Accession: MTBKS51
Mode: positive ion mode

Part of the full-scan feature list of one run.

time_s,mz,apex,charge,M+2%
1035,439.386,1.0e2,-,-
1035,467.418,1.0e2,-,-
1035,420.332,1.0e2,-,-
1035,411.349,8.4e1,-,-
1035,399.306,8.4e1,-,-
1035,426.387,8.1e1,-,-
1035,486.396,7.9e1,-,-
1035,625.525,7.3e1,-,-
1035,555.558,7.1e1,-,-
1035,619.437,6.7e1,-,-
1035,626.544,1.4e2,-,-
1035,631.575,1.2e2,-,-
1035,585.479,1.2e2,-,-
1035,702.517,1.1e2,-,-
1035,368.307,5.9e1,-,-
1035,428.409,5.4e1,-,-
1036,633.588,1.4e2,-,-
1036,495.448,1.3e2,-,-
1036,462.394,1.2e2,-,-
1036,647.608,1.2e2,-,-
1036,677.639,9.2e1,-,-
1036,661.610,9.0e1,-,-
1036,397.336,8.0e1,-,-
1036,790.586,6.7e1,-,-
1036,434.367,6.7e1,-,-
1036,421.344,6.6e1,-,-
1036,398.356,4.9e1,-,-
1036,703.675,4.5e1,-,-
1036,427.392,4.4e1,-,-
1036,355.286,4.3e1,-,-
1036,584.491,1.4e2,-,-
1036,617.559,1.2e2,-,-
1036,645.589,1.1e2,-,-
1036,499.387,1.0e2,-,-
1036,408.349,9.9e1,-,-
1036,598.607,6.8e1,-,-
1036,661.468,5.4e1,-,-
1036,432.342,4.6e1,-,-
1037,445.318,1.5e2,-,-
1037,666.664,1.2e2,-,-
1037,497.467,1.1e2,-,-
1037,488.398,1.0e2,-,-
1037,501.397,1.0e2,-,-
1037,437.372,9.9e1,-,-
1037,429.308,9.5e1,-,-
1037,683.578,9.1e1,-,-
1037,448.380,8.0e1,-,-
1037,514.522,6.3e1,-,-
1037,717.534,6.1e1,-,-
1037,561.384,4.3e1,-,-
1037,499.492,4.3e1,-,-
1037,621.580,1.5e2,-,-
1037,553.537,1.2e2,-,-
1037,541.435,1.1e2,-,-
1037,652.647,1.0e2,-,-
1037,383.322,7.3e1,-,-
1037,732.704,6.5e1,-,-
1038,688.647,1.3e2,-,-
1038,487.375,1.2e2,-,-
1038,513.403,1.2e2,-,-
1038,394.336,8.6e1,-,-
1038,675.635,7.5e1,-,-
1038,716.685,6.6e1,-,-
1038,103.957,4.0e1,-,-
1038,715.682,3.6e1,-,-
1038,587.497,1.3e2,-,-
1038,596.482,1.1e2,-,-
1038,470.449,8.0e1,-,-
1038,541.540,7.1e1,-,-
1038,489.331,7.0e1,-,-
1038,402.289,6.1e1,-,-
1038,645.486,6.1e1,-,-
1038,426.395,6.0e1,-,-
1038,794.639,5.7e1,-,-
1038,458.362,5.0e1,-,-
1038,322.292,4.6e1,-,-
1038,784.606,4.4e1,-,-
1038,416.300,3.9e1,-,-
1039,587.483,1.4e2,-,-
1039,531.439,1.3e2,-,-
1039,463.389,1.3e2,-,-
1039,669.569,9.3e1,-,-
1039,425.362,8.1e1,-,-
1039,371.274,7.8e1,-,-
1039,744.572,7.2e1,-,-
1039,694.694,5.8e1,-,-
1039,539.415,5.3e1,-,-
1039,377.311,4.8e1,-,-
1039,598.501,1.2e2,-,-
1039,459.344,1.0e2,-,-
1039,583.588,9.9e1,-,-
1039,514.427,9.0e1,-,-
1039,694.610,8.0e1,-,-
1039,354.284,5.6e1,-,-
1040,512.400,1.4e2,-,-
1040,678.665,1.2e2,-,-
1040,728.625,9.5e1,-,-
1040,700.189,8.9e1,1,-
1040,689.524,6.9e1,-,-
1040,999.267,5.2e1,-,-
